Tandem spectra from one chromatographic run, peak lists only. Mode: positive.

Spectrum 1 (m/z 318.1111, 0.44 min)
peak_mz|I
253.880|4
254.070|5
272.080|100
272.854|10
273.084|10
276.896|5
278.049|14
290.090|32
295.095|4
295.890|5

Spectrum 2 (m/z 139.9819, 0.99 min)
peak_mz|I
74.096|7
80.945|9
95.049|2
95.085|3
97.065|4
98.955|4
115.970|3
116.966|100
117.966|6
139.982|68

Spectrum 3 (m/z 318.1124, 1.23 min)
peak_mz|I
253.880|3
254.069|10
254.913|4
272.080|100
272.853|3
276.056|3
277.053|5
278.049|30
290.090|31
295.096|4

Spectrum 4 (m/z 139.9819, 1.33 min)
peak_mz|I
74.096|7
80.945|9
93.070|2
95.085|2
97.065|4
98.955|5
115.970|4
116.966|100
117.966|6
139.982|70

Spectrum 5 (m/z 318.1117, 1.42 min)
peak_mz|I
155.972|2
229.075|3
253.879|3
254.070|12
272.080|100
272.853|4
273.081|5
278.050|40
290.091|34
295.094|4

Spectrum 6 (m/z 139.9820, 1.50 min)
peak_mz|I
74.096|8
80.945|9
95.085|3
97.065|3
98.955|5
115.970|4
116.966|100
117.966|6
139.982|70

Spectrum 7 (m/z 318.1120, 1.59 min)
peak_mz|I
231.065|4
254.069|13
261.129|5
272.080|100
272.853|4
276.053|4
278.049|39
290.090|39
295.096|5
296.061|4

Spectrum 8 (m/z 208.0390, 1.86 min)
peak_mz|I
84.959|100
102.970|25
120.980|15
124.073|16
125.986|19
143.996|72
157.992|11
167.977|20
184.969|10
185.987|26

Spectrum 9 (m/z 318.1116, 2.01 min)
peak_mz|I
226.917|3
254.069|5
254.912|3
272.080|100
273.082|4
277.053|4
278.049|31
290.090|37
294.864|3
295.097|3

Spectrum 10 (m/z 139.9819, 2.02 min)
peak_mz|I
74.096|8
80.945|8
95.049|2
95.085|3
97.065|3
98.955|5
115.970|4
116.966|100
117.966|5
139.982|69

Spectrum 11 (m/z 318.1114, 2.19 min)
peak_mz|I
102.091|3
231.065|3
254.070|11
254.911|3
272.080|100
272.854|3
272.920|7
278.049|23
290.090|32
295.096|7

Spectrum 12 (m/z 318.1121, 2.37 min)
peak_mz|I
102.091|11
155.070|4
254.070|9
254.913|4
272.080|100
272.109|4
273.083|9
278.050|21
290.090|32
295.096|8

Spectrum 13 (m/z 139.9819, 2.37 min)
peak_mz|I
74.096|12
80.945|8
83.049|3
95.085|3
97.065|4
98.955|4
115.970|4
116.966|100
117.966|5
139.982|72

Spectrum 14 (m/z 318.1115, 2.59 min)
peak_mz|I
102.091|21
103.094|8
123.117|4
155.069|3
254.069|11
272.051|4
272.080|100
278.049|20
290.091|40
295.095|9

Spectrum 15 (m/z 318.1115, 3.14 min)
peak_mz|I
70.022|6
70.026|5
113.059|2
254.069|10
272.080|100
273.083|4
278.050|13
290.090|32
295.095|13
313.105|3

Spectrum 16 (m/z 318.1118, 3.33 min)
peak_mz|I
231.064|2
254.069|8
272.080|100
273.083|3
278.049|7
290.090|34
295.095|14

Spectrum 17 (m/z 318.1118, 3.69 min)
peak_mz|I
70.893|2
229.074|2
254.070|7
272.080|100
273.084|5
278.050|7
290.090|36
295.096|16

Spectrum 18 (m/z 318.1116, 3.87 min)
peak_mz|I
254.069|11
272.080|100
278.050|7
290.091|30
295.096|16
300.086|23

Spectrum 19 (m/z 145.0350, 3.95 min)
peak_mz|I
81.014|7
84.960|4
90.020|7
97.007|4
100.112|3
117.070|3
118.065|8
121.966|29
122.019|100
145.035|16

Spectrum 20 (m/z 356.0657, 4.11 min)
peak_mz|I
90.976|13
212.971|16
226.950|19
235.988|14
240.966|24
253.998|100
255.000|8
272.009|52
328.071|97
329.073|10

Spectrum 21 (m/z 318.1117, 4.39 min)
peak_mz|I
229.074|3
236.058|4
254.069|11
272.080|100
273.083|6
277.086|4
278.049|4
290.090|33
295.096|20
313.106|3

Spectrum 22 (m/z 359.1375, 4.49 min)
peak_mz|I
140.068|5
254.069|11
272.080|100
273.083|6
277.085|7
278.049|18
290.091|32
295.095|37
318.112|6
319.077|9

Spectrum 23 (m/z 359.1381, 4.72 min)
peak_mz|I
140.068|3
254.069|9
272.080|100
272.109|4
273.083|8
278.050|22
290.090|30
295.096|23
318.111|6
319.076|10

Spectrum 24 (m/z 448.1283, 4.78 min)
peak_mz|I
272.081|7
334.994|3
336.003|34
345.017|13
350.055|5
374.053|7
384.026|8
392.065|100
393.070|13
448.128|66

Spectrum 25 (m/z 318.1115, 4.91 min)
peak_mz|I
236.059|4
254.069|10
272.080|100
273.083|7
277.084|5
278.174|3
290.090|37
295.096|24
313.106|3
318.111|5

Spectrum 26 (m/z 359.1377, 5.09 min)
peak_mz|I
214.106|5
254.069|11
272.080|100
273.083|9
277.085|7
278.049|15
290.090|32
295.096|28
318.111|7
319.076|6

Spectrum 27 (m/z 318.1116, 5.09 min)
peak_mz|I
236.056|4
254.069|11
272.080|100
273.084|7
277.085|4
278.175|5
290.090|31
295.095|26
313.106|3
318.112|5

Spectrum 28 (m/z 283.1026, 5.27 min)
peak_mz|I
57.070|2
69.070|4
81.070|2
83.085|2
97.101|2
242.076|100
243.079|7
260.086|22
283.102|18

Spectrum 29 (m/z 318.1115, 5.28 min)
peak_mz|I
236.059|4
254.069|11
272.080|100
273.083|6
277.085|5
278.174|8
290.090|34
295.096|22
313.107|4
318.112|5

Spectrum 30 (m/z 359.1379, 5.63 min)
peak_mz|I
170.117|9
214.107|17
254.069|12
272.080|100
277.086|8
278.048|14
290.090|36
295.096|21
318.110|7
340.226|8

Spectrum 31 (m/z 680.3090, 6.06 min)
peak_mz|I
336.076|11
364.070|15
412.156|39
438.145|20
440.187|14
465.130|100
466.132|15
609.260|65
637.289|18
680.306|25

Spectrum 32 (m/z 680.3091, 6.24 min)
peak_mz|I
288.053|11
364.069|12
412.156|42
421.141|16
438.142|18
465.131|100
609.259|60
610.261|19
637.291|20
680.309|25

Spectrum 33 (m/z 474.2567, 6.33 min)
peak_mz|I
62.982|5
173.005|3
214.107|5
229.068|18
272.079|5
273.057|14
412.284|3
433.166|4
456.246|3
474.258|100

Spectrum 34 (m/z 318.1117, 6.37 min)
peak_mz|I
60.045|5
254.069|13
272.080|100
273.083|7
277.087|7
278.174|39
290.091|33
295.096|35
313.105|5
318.112|7

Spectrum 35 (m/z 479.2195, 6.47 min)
peak_mz|I
95.049|5
339.289|5
394.167|24
395.172|3
412.179|100
413.182|12
430.188|12
435.194|29
456.204|5
479.219|4

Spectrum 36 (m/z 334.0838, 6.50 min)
peak_mz|I
158.974|8
164.151|5
252.033|6
270.042|64
288.052|77
289.054|6
293.058|100
294.061|8
311.068|30
334.084|42

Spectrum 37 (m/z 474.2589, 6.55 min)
peak_mz|I
62.982|2
171.998|2
173.005|3
214.108|9
229.068|21
241.069|4
273.058|20
412.287|3
456.249|3
474.258|100

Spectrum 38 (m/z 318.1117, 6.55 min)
peak_mz|I
60.045|5
254.069|10
272.080|100
273.082|4
277.086|5
278.174|44
290.090|24
295.096|31
313.106|5
318.113|8

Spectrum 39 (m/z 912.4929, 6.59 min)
peak_mz|I
410.140|20
412.156|65
465.131|13
474.259|20
484.214|100
501.215|26
502.223|53
525.242|24
841.438|39
912.496|42

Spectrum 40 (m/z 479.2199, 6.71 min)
peak_mz|I
64.940|6
95.049|8
211.042|6
375.738|6
394.165|41
395.175|7
412.178|100
413.182|9
430.191|7
435.195|48

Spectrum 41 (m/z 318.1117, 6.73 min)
peak_mz|I
60.045|6
254.069|13
272.080|100
273.084|7
277.085|8
278.174|77
290.090|37
295.096|37
313.106|8
318.113|9

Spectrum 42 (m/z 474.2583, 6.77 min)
peak_mz|I
62.982|7
214.082|3
214.107|7
229.069|19
241.068|5
273.058|23
412.285|3
430.232|6
456.249|6
474.258|100

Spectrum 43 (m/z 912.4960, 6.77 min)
peak_mz|I
410.141|21
412.155|81
412.285|15
430.169|27
484.213|100
501.213|29
502.225|61
525.240|21
841.440|38
912.491|37

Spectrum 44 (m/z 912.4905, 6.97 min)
peak_mz|I
410.139|23
412.156|68
430.168|29
484.212|100
501.217|26
502.224|61
525.238|25
841.439|40
869.468|22
912.493|52

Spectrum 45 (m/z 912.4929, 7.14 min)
peak_mz|I
410.140|31
412.156|100
430.166|27
484.213|100
501.216|29
502.224|63
525.239|24
697.314|22
841.442|46
912.493|60

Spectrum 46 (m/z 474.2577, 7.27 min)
peak_mz|I
62.982|8
173.006|3
190.083|5
229.068|22
241.068|4
273.058|20
404.213|3
430.231|5
456.246|6
474.258|100

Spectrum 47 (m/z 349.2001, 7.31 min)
peak_mz|I
95.049|72
121.101|66
123.044|84
161.096|49
163.111|100
195.137|71
267.137|93
304.260|84
317.173|53
349.197|75

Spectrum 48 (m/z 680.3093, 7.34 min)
peak_mz|I
412.155|33
421.140|13
438.143|19
440.187|13
465.131|100
466.133|13
609.260|70
610.263|16
637.291|22
680.308|30

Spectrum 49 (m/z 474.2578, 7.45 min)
peak_mz|I
62.982|6
173.006|4
190.084|5
229.068|19
241.068|4
273.058|20
404.216|4
430.230|5
456.248|6
474.258|100

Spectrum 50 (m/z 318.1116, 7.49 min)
peak_mz|I
60.044|4
121.065|4
140.034|8
254.069|5
272.080|41
278.174|100
290.090|13
295.096|16
318.112|2

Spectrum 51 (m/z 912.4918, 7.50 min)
peak_mz|I
410.140|28
412.156|88
430.166|24
484.213|100
501.217|36
502.224|57
525.240|32
697.313|18
841.440|52
912.492|54

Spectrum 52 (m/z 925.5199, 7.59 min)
peak_mz|I
229.068|11
241.067|3
273.058|9
403.209|2
404.218|3
430.231|3
456.247|4
474.258|100
475.261|12

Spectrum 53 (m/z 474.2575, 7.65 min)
peak_mz|I
62.982|7
190.083|6
214.081|4
229.068|22
241.068|5
273.058|24
404.215|5
430.231|5
456.247|8
474.258|100

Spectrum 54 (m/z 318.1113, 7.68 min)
peak_mz|I
60.044|5
121.065|3
140.034|5
272.080|28
278.174|100
290.091|11
295.095|13
318.113|3

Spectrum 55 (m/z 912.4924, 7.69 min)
peak_mz|I
410.139|26
412.156|89
430.167|29
484.213|100
501.217|34
502.224|70
525.240|34
697.312|22
841.441|47
912.491|56

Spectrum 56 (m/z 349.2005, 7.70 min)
peak_mz|I
95.049|56
121.101|55
123.044|83
163.111|100
195.138|59
239.142|39
267.138|74
299.163|36
317.175|47
349.198|99

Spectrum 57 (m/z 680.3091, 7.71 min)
peak_mz|I
364.071|12
412.156|34
421.141|14
438.143|19
465.131|100
466.133|14
609.260|72
610.263|19
637.292|22
680.308|34

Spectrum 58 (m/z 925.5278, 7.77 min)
peak_mz|I
229.068|10
241.068|3
273.058|12
404.216|3
430.234|3
456.248|4
474.258|100
475.261|16

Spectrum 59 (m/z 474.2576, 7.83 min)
peak_mz|I
62.982|5
173.006|4
190.084|4
229.068|23
241.068|5
273.058|22
404.216|3
430.230|5
456.248|6
474.258|100

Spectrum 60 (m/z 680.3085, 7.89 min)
peak_mz|I
364.070|11
412.155|34
421.141|12
438.142|21
465.130|100
466.133|11
609.259|92
610.263|16
637.291|26
680.308|43

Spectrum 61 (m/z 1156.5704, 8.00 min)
peak_mz|I
236.089|12
309.011|9
380.219|10
434.265|6
435.129|13
437.146|18
474.259|11
509.203|8
937.481|100
938.484|33

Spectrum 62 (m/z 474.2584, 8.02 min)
peak_mz|I
62.982|7
173.006|4
190.084|5
229.068|23
241.069|5
273.058|21
404.217|4
430.233|6
456.246|9
474.258|100

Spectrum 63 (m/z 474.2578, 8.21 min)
peak_mz|I
62.982|5
173.005|3
190.083|4
229.068|18
241.068|5
273.058|17
403.209|3
404.216|3
456.249|7
474.258|100

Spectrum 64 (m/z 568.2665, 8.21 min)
peak_mz|I
201.163|28
287.029|81
413.148|47
415.164|100
448.202|29
456.194|30
486.214|52
504.222|43
527.242|57
528.186|54

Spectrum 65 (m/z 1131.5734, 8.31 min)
peak_mz|I
412.156|68
465.132|32
484.213|82
501.214|32
502.223|58
525.237|27
769.384|32
841.440|57
912.491|100
1131.582|84

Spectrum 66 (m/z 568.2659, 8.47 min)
peak_mz|I
287.029|83
412.140|29
413.148|48
415.164|100
448.199|32
456.194|27
486.213|55
504.224|62
527.241|69
528.184|37

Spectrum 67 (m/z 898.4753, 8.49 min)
peak_mz|I
398.140|63
412.157|67
470.197|79
484.214|51
487.201|32
488.209|45
502.223|41
827.426|83
828.430|33
898.475|100

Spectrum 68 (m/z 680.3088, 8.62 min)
peak_mz|I
412.156|35
421.141|11
438.143|22
440.187|12
465.131|100
466.134|15
609.260|90
610.263|23
637.291|29
680.308|44

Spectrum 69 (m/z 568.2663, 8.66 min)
peak_mz|I
287.029|87
413.148|49
414.155|27
415.163|100
416.172|27
456.190|29
486.213|49
504.225|49
527.240|55
528.186|37

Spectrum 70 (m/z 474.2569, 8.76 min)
peak_mz|I
62.982|7
173.006|5
190.083|5
229.068|23
241.068|6
273.058|19
404.218|4
430.231|7
456.249|7
474.258|100

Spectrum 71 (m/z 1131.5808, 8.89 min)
peak_mz|I
412.156|65
465.131|25
484.213|71
502.224|54
525.240|33
697.311|25
769.383|23
841.440|57
912.491|100
1131.579|83

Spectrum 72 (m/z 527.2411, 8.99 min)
peak_mz|I
270.279|100
271.282|19
283.262|79
284.267|19
287.029|43
413.151|19
415.163|36
448.196|15
456.193|17
486.215|20

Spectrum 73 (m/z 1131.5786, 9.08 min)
peak_mz|I
412.156|51
484.213|60
502.224|46
525.240|30
697.310|23
769.384|22
841.440|51
912.491|100
913.491|23
1131.580|78

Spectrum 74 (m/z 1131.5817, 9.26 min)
peak_mz|I
412.156|49
484.213|58
502.223|43
525.240|28
697.312|24
769.384|22
841.441|52
912.490|100
913.494|32
1131.579|82

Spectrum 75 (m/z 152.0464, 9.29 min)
peak_mz|I
78.999|3
88.004|30
89.002|9
97.009|7
100.014|6
111.020|100
112.017|28
115.964|7
133.974|4
138.980|4

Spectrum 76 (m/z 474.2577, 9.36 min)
peak_mz|I
62.982|7
173.005|5
190.083|4
229.068|21
241.068|5
273.058|16
404.217|5
430.231|6
456.245|6
474.258|100

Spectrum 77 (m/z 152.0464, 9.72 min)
peak_mz|I
88.004|33
89.002|9
97.009|16
98.007|5
100.014|6
111.020|100
112.018|30
115.964|8
133.974|5
138.980|5

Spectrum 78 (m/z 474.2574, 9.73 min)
peak_mz|I
62.982|7
171.998|3
190.083|5
229.068|21
241.068|5
273.058|24
404.214|3
430.232|5
456.246|5
474.258|100

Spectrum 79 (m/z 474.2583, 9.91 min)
peak_mz|I
62.982|7
173.006|4
190.084|3
229.068|20
241.067|5
273.058|19
404.215|3
430.233|3
456.247|7
474.258|100

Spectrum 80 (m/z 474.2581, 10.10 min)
peak_mz|I
62.982|4
173.005|3
190.083|6
229.068|22
241.069|6
273.057|23
404.216|3
430.232|4
456.246|7
474.258|100

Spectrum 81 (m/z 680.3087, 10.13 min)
peak_mz|I
412.155|33
438.144|15
440.186|11
442.203|11
465.130|100
466.134|12
609.258|66
610.263|16
637.292|19
680.309|24

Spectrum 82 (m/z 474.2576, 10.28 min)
peak_mz|I
62.982|7
77.969|3
173.006|7
190.083|9
229.067|24
241.069|5
273.058|22
430.229|3
456.245|8
474.258|100

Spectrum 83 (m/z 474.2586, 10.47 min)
peak_mz|I
62.982|6
173.006|6
190.084|5
229.068|23
241.068|2
273.058|23
403.207|2
430.229|5
456.247|6
474.258|100

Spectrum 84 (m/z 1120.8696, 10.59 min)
peak_mz|I
95.085|6
220.094|30
321.240|22
625.518|5
641.509|30
642.513|7
922.752|10
923.763|100
924.767|24
1120.869|74

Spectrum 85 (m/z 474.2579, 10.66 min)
peak_mz|I
62.982|6
173.006|5
190.084|5
229.068|20
241.068|6
273.058|19
404.217|4
430.231|5
456.248|6
474.258|100

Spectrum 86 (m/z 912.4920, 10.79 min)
peak_mz|I
410.140|24
412.156|88
430.167|32
484.213|100
501.216|40
502.224|70
525.240|35
841.441|62
869.472|22
912.492|69

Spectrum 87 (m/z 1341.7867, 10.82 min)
peak_mz|I
412.156|50
484.213|53
501.215|21
502.224|36
525.240|33
697.310|21
769.387|32
841.440|67
912.492|100
913.499|32

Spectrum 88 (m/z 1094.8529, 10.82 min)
peak_mz|I
81.069|8
198.112|20
220.094|28
321.239|22
615.494|14
641.509|16
896.740|5
897.748|100
898.754|31
1094.854|65

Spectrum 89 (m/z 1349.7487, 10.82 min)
peak_mz|I
412.156|13
470.195|6
484.213|18
488.207|6
502.225|9
525.242|7
827.428|9
841.444|7
898.476|10
1349.750|100

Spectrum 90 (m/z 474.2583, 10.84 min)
peak_mz|I
62.982|7
173.006|6
190.083|5
229.068|21
241.068|7
273.058|19
403.207|4
404.214|4
456.247|5
474.258|100

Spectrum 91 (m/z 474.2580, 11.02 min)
peak_mz|I
62.982|6
173.006|4
190.084|5
229.068|20
241.068|5
273.057|18
402.198|3
430.232|4
456.247|7
474.258|100

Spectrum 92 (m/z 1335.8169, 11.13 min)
peak_mz|I
472.263|49
473.266|12
579.299|21
739.423|26
740.427|15
811.480|57
812.484|35
883.537|61
884.540|41
1335.813|100

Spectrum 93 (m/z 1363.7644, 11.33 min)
peak_mz|I
412.156|32
484.213|39
502.224|31
525.240|24
697.312|21
769.384|23
841.441|32
912.492|21
935.478|14
1363.764|100

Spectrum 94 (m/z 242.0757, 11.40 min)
peak_mz|I
161.082|66
178.959|50
179.093|21
199.116|14
200.093|57
200.118|100
201.975|25
202.108|94
220.119|70
242.077|54

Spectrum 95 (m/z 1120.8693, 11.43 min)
peak_mz|I
81.070|4
220.094|26
321.239|19
625.521|4
641.509|30
642.517|5
922.753|8
923.764|100
924.769|26
1120.870|74

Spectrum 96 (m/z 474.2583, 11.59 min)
peak_mz|I
62.982|7
173.005|5
190.084|5
214.081|4
229.068|22
241.068|5
273.058|24
430.232|7
456.248|6
474.258|100

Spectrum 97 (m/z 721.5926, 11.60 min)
peak_mz|I
59.061|12
80.982|1
306.279|5
721.592|100

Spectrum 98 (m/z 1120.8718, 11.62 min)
peak_mz|I
81.070|5
95.086|6
220.094|30
321.239|22
641.508|27
642.514|6
922.752|10
923.764|100
924.766|24
1120.869|75

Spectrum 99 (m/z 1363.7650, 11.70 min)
peak_mz|I
412.156|30
484.213|37
502.224|27
525.240|21
697.311|16
769.383|19
841.440|27
869.472|12
912.491|20
1363.765|100

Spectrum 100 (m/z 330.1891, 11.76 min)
peak_mz|I
89.082|52
109.101|53
116.107|48
265.889|71
288.905|100

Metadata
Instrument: Q Exactive
Run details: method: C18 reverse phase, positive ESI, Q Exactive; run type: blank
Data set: Chemical and Genetic Fungal Diversity
